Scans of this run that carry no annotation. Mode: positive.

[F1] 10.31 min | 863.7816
     peak_mz       Height
     59.0621           20
    523.4741          132
    549.4883          577
    551.5046          373
    577.5214          135
    822.7566         1000
    863.7839          175

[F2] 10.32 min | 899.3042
     peak_mz       Height
    203.1789           46
    269.2261           58
    287.2366           86
    313.2718          117
    551.5054          330
    552.5080          145
    577.5199         1000
    578.5233          473
    594.8466           68
    595.8509           76
    599.5030          234
    600.5096          126
    611.8799           56
    625.5203          663
    626.5187          349
    881.7622          288
    882.7656          237
    899.2982          537

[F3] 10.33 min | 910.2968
     peak_mz       Height
    552.5054           35
    565.5176           68
    577.5166          103
    578.5226          130
    605.8424           65
    606.8464           77
    607.8554           60
    608.8628           46
    609.8701           62
    610.8719           52
    611.8812           35
    625.5237           54
    626.5239           90
    882.7603           72
    898.7902          230
    899.3069          109
    899.7922         1000
    910.3024          523

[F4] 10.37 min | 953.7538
     peak_mz       Height
    551.5021           52
    575.5027          353
    577.5165          321
    601.5183          370
    603.5364           54
    857.7604           49
    874.7868         1000
    953.7495          204

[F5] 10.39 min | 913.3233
     peak_mz       Height
    537.4839            8
    563.5015           13
    607.8522           36
    608.8589          331
    609.8654          381
    610.8713          316
    611.8774          233
    612.8842          146
    613.8904           63
    614.8911           10
    651.5312           10
    836.5529           12
    836.7719           34
    910.4050           17
    913.3180         1000

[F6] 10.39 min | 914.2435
     peak_mz       Height
    608.8604          225
    609.8646         1000
    610.8711          990
    611.8768          786
    612.8836          522
    613.8899          229
    614.8939           36
    911.4062           41

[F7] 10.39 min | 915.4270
     peak_mz       Height
    608.8629           22
    609.8665          217
    610.8707         1000
    611.8770          960
    612.8828          681
    613.8898          319
    614.8952           51
    912.4116           33

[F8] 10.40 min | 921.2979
     peak_mz       Height
    611.8753            8
    612.8848           24
    613.8909          165
    614.8945          334
    615.8966          200
    616.8994          160
    632.8521           10
    633.8580           10
    918.3619           21
    919.2936           63
    921.3000         1000

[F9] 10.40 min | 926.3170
     peak_mz       Height
    613.8877           31
    614.8943           81
    615.8973          142
    616.9014          127
    921.2963         1000
    926.3151          320

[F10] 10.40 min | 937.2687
     peak_mz       Height
    614.8927           50
    615.8983           82
    616.9019           66
    921.2953         1000
    926.3169          971
    937.2685          742

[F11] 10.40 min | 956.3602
     peak_mz       Height
     59.0634           74
    614.8976           16
    615.8913           28
    616.8949           21
    921.2977          445
    926.3182          379
    937.2681          525
    956.3577         1000

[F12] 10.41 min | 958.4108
     peak_mz       Height
     59.0631          207
    921.2921          294
    926.3135          278
    937.2686          383
    956.3602         1000
    956.7797           60

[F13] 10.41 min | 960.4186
     peak_mz       Height
     59.0630           90
    921.2913           57
    926.3173           51
    937.2646           77
    956.3585          204
    958.3698         1000

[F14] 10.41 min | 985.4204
     peak_mz       Height
     88.1131           54
    956.3661           73
    958.3706          354
    960.3845         1000
    960.8286           27
    969.3510           24

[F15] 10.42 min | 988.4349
     peak_mz       Height
     88.1129          153
    956.3606           49
    958.3712          252
    960.3835          732
    969.3710           21
    985.4055          271
    988.4275         1000

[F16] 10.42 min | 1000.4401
     peak_mz       Height
    918.2645           21
    958.3701          149
    960.3829          458
    985.3981          213
    988.4252         1000
    988.7416           22
   1000.4295          134

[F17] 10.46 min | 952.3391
     peak_mz       Height
    311.2372           43
    312.2403           42
    605.5488          295
    606.5540          787
    607.5573          659
    624.5054           75
    625.5081           68
    639.3051           73
    650.5214          114
    651.5287          139
    652.5361           80
    653.5415          101
    678.5546           57
    679.5576           83
    863.5569          247
    905.6362           75
    935.8012          275
    952.3368         1000

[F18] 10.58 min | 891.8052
     peak_mz       Height
    551.5051           49
    575.5045          203
    577.5196          611
    579.5350          166
    603.5358          495
    605.5513           34
    859.7762           23
    876.8051         1000
    891.8102          331

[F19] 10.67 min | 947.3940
     peak_mz       Height
    551.5049           59
    565.5190           28
    579.5369           42
    610.8788           25
    611.8835           32
    612.8941           22
    642.9302           65
    643.9330           69
    644.9491           41
    838.7889          188
    843.5825           86
    843.7458         1000
    947.3923          444

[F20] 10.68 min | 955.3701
     peak_mz       Height
    608.5743           23
    609.5644           39
    610.5783           19
    610.8678           19
    611.8845           24
    642.9311           53
    643.9353           52
    644.9391           31
    654.5448           25
    838.7883           51
    843.7440          272
    843.8279           37
    938.8256           33
    947.3948          334
    947.5683           20
    947.7812          100
    947.8963           46
    955.3658         1000

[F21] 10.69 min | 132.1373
     peak_mz       Height
     58.0680          100
     62.9294           23
     72.0836           39
     86.0981          549
     90.0923           27
    100.1134           30
    114.1305           37
    115.1382           28
    130.1590         1000
    132.1382          977

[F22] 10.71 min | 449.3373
     peak_mz       Height
     59.0628          918
    279.0934           59
    366.1403           21
    366.2657         1000
    449.3410          384

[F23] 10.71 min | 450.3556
     peak_mz       Height
     59.0622          665
     60.0655           59
     60.0822           56
    149.0205           26
    279.0967           57
    301.1528           21
    321.3065           22
    349.1750           22
    366.1616           24
    366.2644         1000
    450.3577          205

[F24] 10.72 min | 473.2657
     peak_mz       Height
     59.0626          492
    171.1449           21
    219.0640           27
    279.0907           33
    365.1158           39
    366.1685           22
    366.2111           27
    366.2664         1000
    413.2653           52
    449.2506           40
    449.2758           38
    449.3383          790
    449.3736           75
    450.2909           55
    450.3467          635
    450.3967           67
    473.2668          717

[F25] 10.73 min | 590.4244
     peak_mz       Height
     59.0624           66
    133.0854          218
    152.1252           32
    179.1076          266
    218.1086           48
    235.0909           20
    235.1443           60
    235.1669         1000
    238.9707           30
    291.2316           34
    427.3068           41
    447.2513           69
    573.3973          293

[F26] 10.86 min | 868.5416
     peak_mz       Height
    253.2530           21
    579.5345          580
    580.5373          983
    581.5398         1000
    866.0510           32

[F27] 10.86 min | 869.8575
     peak_mz       Height
    579.5363          166
    580.5396          674
    581.5420         1000
    582.5441          489

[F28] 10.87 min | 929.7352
     peak_mz       Height
    581.5374           22
    869.8338           41
    871.7742          134
    887.7490         1000
    929.7334          301

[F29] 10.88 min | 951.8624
     peak_mz       Height
    102.1281           62
    103.0866           34
    579.5307           56
    869.8259           35
    871.7764          419
    887.7418         1000
    929.7332          751
    929.8303           27

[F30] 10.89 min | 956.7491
     peak_mz       Height
    579.5334           25
    607.5643           30
    655.5657           65
    871.7708         1000
    874.7951           25
    887.7446          267
    912.7780           30
    929.7340          194
    939.8473           36
    950.7563           20
    950.9089          210
    951.7457           60
    951.8954          360
    956.7516          842

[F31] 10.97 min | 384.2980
     peak_mz       Height
     59.0518           63
    117.0904           23
    135.1161           21
    147.1148           33
    161.1308           32
    175.1326           56
    215.1762           24
    233.1743           25
    266.9851           20
    301.1407          138
    302.1443          628
    352.2417           35
    367.2696          461
    369.1301           21
    369.2109           33
    369.2615          116
    369.3507         1000

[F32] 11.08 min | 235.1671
     peak_mz       Height
     57.0726          288
     95.0814           18
    101.0557           75
    123.0457          250
    169.9883           73
    179.1042          258
    184.9730           76
    235.1686         1000

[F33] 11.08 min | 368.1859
     peak_mz       Height
     88.1132         1000
     89.1154          500
     90.1180          127
    101.0592           37
    102.0888           23
    102.1309           41
    179.1076           67
    199.9684           22
    235.1687          298
    351.2284          102
    351.2500           22

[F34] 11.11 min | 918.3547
     peak_mz       Height
    607.5683           38
    613.8939          158
    894.8500           72
    899.8089         1000
    918.3571          281

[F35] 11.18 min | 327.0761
     peak_mz       Height
     88.1141           38
     98.9855           52
    152.0620          114
    153.0701           79
    168.0544           29
    169.0714           27
    174.9920          145
    224.9767           22
    228.0945           40
    233.0363           97
    244.9515           35
    251.0012          104
    251.0493           77
    266.9938           21
    284.9902           23
    309.2414           21
    310.2316          110
    327.0785         1000

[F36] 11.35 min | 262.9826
     peak_mz       Height
    104.9919          217
    121.0297           52
    132.1373          483
    161.0660          134
    179.0409           58
    179.0593           60
    179.0794           60
    180.0148           44
    180.0245           36
    198.0201           40
    203.1095           38
    205.0010           51
    219.0856           44
    221.0934           62
    221.1233           35
    244.9370           42
    245.1104           37
    262.9830         1000

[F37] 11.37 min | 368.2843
     peak_mz       Height
     88.1123         1000
     89.1154          431
     90.1178           81
    101.0609           52
    199.9627           58
    262.9799          143
    263.0859           86
    302.1469           22
    323.3159           35
    351.2362          189

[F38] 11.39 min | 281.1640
     peak_mz       Height
    121.0290           42
    122.0325           39
    123.0333           26
    149.0228         1000
    150.0259          774
    151.0276          945
    205.0857           23
    206.0889           54
    207.0915          149
    281.1657          107

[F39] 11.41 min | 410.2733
     peak_mz       Height
    132.1386          430
    149.0214          115
    150.0258          106
    151.0263           94
    175.1319           85
    233.1711           53
    281.1689           86
    297.2321           55
    301.1364           61
    301.1473           70
    302.1459          710
    317.1097          125
    317.1251           74
    317.1913          144
    367.2689          608
    384.2199           72
    384.2909          179
    384.3338         1000

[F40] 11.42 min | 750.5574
     peak_mz       Height
     88.1118           24
    301.1400          207
    413.2662         1000
    691.4183          154
    750.5629          200

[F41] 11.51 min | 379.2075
     peak_mz       Height
    197.9466          342
    198.9875          284
    239.9949          761
    258.9593          278
    277.0042          296
    283.1817         1000
    283.2240          315
    283.2632          339
    296.1606          644
    300.0552          940
    300.1272          292
    300.1456          422
    300.1681          413
    300.1945          316
    300.2153          551
    300.2562          300
    300.8856          820
    301.1374          268

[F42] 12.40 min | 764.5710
     peak_mz       Height
    102.1276           16
    184.0727           17
    413.2625            7
    579.5357          280
    623.5038          167
    649.5159            9
    663.4560            9
    764.5691         1000

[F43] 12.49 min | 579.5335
     peak_mz       Height
    301.1413         1000
    579.5356          102

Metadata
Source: Mus musculus
Run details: genotype: Abca1/Abcg1 double knockout, cone specific; time: 1 year old; material: retinal tissue
Data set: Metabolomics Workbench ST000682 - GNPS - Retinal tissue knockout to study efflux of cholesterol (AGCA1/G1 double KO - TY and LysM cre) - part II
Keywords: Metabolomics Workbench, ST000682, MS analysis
